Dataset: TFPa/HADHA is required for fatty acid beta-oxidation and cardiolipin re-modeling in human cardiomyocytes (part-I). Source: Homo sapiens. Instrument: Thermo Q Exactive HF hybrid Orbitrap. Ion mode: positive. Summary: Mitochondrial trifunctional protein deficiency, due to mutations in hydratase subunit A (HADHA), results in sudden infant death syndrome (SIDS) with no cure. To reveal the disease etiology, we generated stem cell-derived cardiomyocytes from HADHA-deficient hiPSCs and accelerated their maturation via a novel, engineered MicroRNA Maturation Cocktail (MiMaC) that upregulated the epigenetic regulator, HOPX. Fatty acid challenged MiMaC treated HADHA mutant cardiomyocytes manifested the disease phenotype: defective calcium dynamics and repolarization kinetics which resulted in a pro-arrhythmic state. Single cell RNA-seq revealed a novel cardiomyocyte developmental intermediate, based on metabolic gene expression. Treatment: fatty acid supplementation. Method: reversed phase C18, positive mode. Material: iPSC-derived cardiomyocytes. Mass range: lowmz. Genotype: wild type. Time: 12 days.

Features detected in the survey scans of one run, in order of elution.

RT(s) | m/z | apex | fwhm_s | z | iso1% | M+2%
114 | 196.1588 | 1.5e5 | 15 | - | - | -
114 | 524.3711 | 1.7e5 | 3 | - | - | -
116 | 401.2661 | 8.2e5 | 3 | 1 | 24 | -
116 | 214.1017 | 6.8e5 | 61 | - | - | -
116 | 196.1793 | 1.5e5 | 18 | - | - | -
117 | 135.0837 | 1.8e5 | 4 | - | - | -
118 | 125.1073 | 1.6e5 | 15 | - | - | -
118 | 226.9511 | 1.6e5 | 45 | - | - | -
119 | 187.0574 | 3.3e5 | 104 | - | - | -
119 | 387.0110 | 2.3e5 | 3 | - | - | -
119 | 377.2659 | 2.0e5 | 3 | - | - | -
119 | 389.0086 | 1.5e5 | 3 | - | - | -
120 | 135.0837 | 1.9e5 | 8 | - | - | -
121 | 401.2661 | 2.2e5 | 2 | 1 | 26 | -
121 | 544.3681 | 1.3e5 | 3 | 1 | 40 | -
121 | 146.0633 | 1.4e5 | 2 | - | - | -
122 | 156.1131 | 7.6e5 | 8 | - | - | -
122 | 371.3630 | 6.7e5 | 3 | 1 | 26 | -
122 | 702.5364 | 1.9e5 | 5 | - | - | -
122 | 211.1934 | 1.9e5 | 25 | - | - | -
122 | 658.5101 | 2.1e5 | 5 | - | - | -
122 | 746.5622 | 1.7e5 | 5 | 1 | 50 | -
122 | 146.9803 | 1.3e5 | 47 | - | - | -
123 | 360.3622 | 7.2e5 | 3 | 1 | 27 | -
124 | 124.0870 | 4.0e5 | 144 | - | - | -
124 | 142.0038 | 1.4e5 | 18 | - | - | -
125 | 546.3529 | 2.9e5 | 3 | 1 | 29 | -
125 | 614.4835 | 2.8e5 | 5 | 1 | 42 | -
125 | 156.1131 | 8.0e5 | 9 | - | - | -
125 | 570.4573 | 3.1e5 | 5 | 1 | 37 | -
125 | 282.2792 | 2.0e5 | 3 | - | - | -
125 | 480.3375 | 1.6e5 | 4 | - | - | -
126 | 146.0634 | 1.7e5 | 10 | - | - | -
126 | 214.1121 | 1.3e5 | 5 | - | - | -
127 | 482.4051 | 4.5e5 | 5 | 1 | 27 | -
127 | 526.4311 | 3.3e5 | 5 | 1 | 38 | -
128 | 478.3888 | 1.7e5 | 3 | - | - | -
128 | 213.2320 | 1.4e5 | 4 | - | - | -
128 | 131.1624 | 6.8e5 | 3 | 1 | 4 | -
128 | 438.3787 | 3.9e5 | 6 | 1 | 30 | -
